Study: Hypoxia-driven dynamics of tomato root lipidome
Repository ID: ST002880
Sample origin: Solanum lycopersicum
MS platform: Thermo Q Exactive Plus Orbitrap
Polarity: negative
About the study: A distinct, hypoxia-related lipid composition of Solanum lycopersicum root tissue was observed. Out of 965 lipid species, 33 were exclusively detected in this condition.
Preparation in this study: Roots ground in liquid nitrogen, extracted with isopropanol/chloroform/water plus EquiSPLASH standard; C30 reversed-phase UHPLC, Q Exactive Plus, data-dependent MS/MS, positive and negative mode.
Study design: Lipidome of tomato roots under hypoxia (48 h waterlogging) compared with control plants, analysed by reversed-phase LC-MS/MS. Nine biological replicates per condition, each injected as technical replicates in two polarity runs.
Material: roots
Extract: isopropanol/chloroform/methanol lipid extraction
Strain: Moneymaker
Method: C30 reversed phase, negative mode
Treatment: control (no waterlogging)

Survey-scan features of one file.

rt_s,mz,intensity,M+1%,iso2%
71,499.2640,7.9e5,-,-
71,559.2851,7.7e5,30,-
71,251.1653,7.4e5,-,-
71,315.1180,7.4e5,-,-
71,303.1174,7.2e5,-,-
71,209.1178,6.5e5,-,-
71,223.1700,6.1e5,-,-
71,453.1593,6.0e5,-,-
71,393.0855,5.9e5,-,-
71,313.1661,5.8e5,-,-
71,501.2434,5.7e5,-,-
71,537.0464,4.5e5,-,-
71,295.1916,4.5e5,-,-
71,369.1645,4.0e5,-,-
71,399.2388,3.7e5,-,-
71,353.2336,3.3e5,-,-
71,201.1491,3.1e5,-,-
71,211.1335,3.0e5,-,-
71,413.2546,2.9e5,-,-
71,497.2482,2.9e5,-,-
71,385.2235,2.7e5,-,-
71,517.2379,2.6e5,-,-
71,473.2484,2.6e5,-,-
71,465.2860,2.1e5,-,-
71,463.2705,1.6e5,-,-
73,363.1158,6.9e5,-,-
73,334.0581,6.1e5,-,-
73,560.3343,6.0e5,-,-
73,195.1384,6.0e5,-,-
73,387.1754,6.0e5,-,-
73,481.2532,5.9e5,-,-
73,527.2604,5.5e5,-,-
73,455.2382,5.4e5,-,-
73,312.2264,5.0e5,-,-
73,605.3735,4.9e5,-,-
73,825.4407,3.3e5,-,-
73,765.4179,3.1e5,-,-
73,747.4093,2.6e5,-,-
73,249.1496,1.7e5,-,-
74,314.9729,6.7e5,-,-
74,691.3791,6.1e5,35,-
74,381.2244,6.0e5,-,-
74,122.8970,4.9e5,-,-
74,265.0092,4.3e5,-,-
74,541.2769,3.8e5,-,-
74,194.0816,3.5e5,-,-
74,637.3341,2.6e5,-,-
74,313.2388,2.3e5,-,-
74,338.1336,2.2e5,-,-
74,385.1596,2.1e5,-,-
74,163.0283,2.1e5,-,-
74,397.0147,2.0e5,-,-
76,419.1900,3.5e5,-,-
76,409.2190,2.7e5,-,-
76,447.2750,2.4e5,-,-
76,382.2602,1.8e5,-,-
76,433.1724,1.5e5,-,-
76,215.1648,1.3e5,-,-
78,299.2229,2.4e5,-,-
78,498.0989,2.3e5,-,-
78,379.1698,1.8e5,-,-
78,368.2072,1.0e5,-,-
79,239.0673,4.3e5,-,-
79,255.1602,4.1e5,-,-
79,327.1174,3.5e5,-,-
79,277.9460,2.8e5,-,-
79,347.0894,2.7e5,-,-
79,299.1225,1.4e5,-,-
79,389.1799,1.2e5,-,-
79,369.1533,1.1e5,-,-
79,302.1693,1.0e5,-,-
79,179.1849,9.5e4,-,-
79,389.1158,7.8e4,-,-
81,237.1495,4.4e5,-,-
81,231.9313,3.6e5,-,-
81,688.3708,3.3e5,-,-
81,235.9259,2.5e5,-,-
81,278.0253,2.3e5,-,-
81,503.3385,1.9e5,-,-
81,384.0310,1.5e5,-,-
81,193.0346,1.3e5,-,-
81,138.0266,1.1e5,-,-
81,255.0331,1.1e5,-,-
81,152.0342,1.0e5,-,-
81,172.0970,9.9e4,-,-
81,249.9780,8.6e4,-,-
81,178.8643,8.6e4,-,-
82,661.3478,6.7e5,-,-
82,190.9277,5.9e5,-,-
82,483.2327,4.5e5,-,-
82,430.1639,3.7e5,-,-
82,330.9499,2.0e5,-,-
82,146.9376,1.9e5,-,-
82,432.1605,1.3e5,-,-
82,178.0436,8.9e4,-,-
84,442.1804,1.2e5,-,-
84,180.8612,1.0e5,-,-
84,352.9934,9.3e4,-,-
86,477.2218,3.5e5,32,-
86,505.2747,1.2e5,-,-
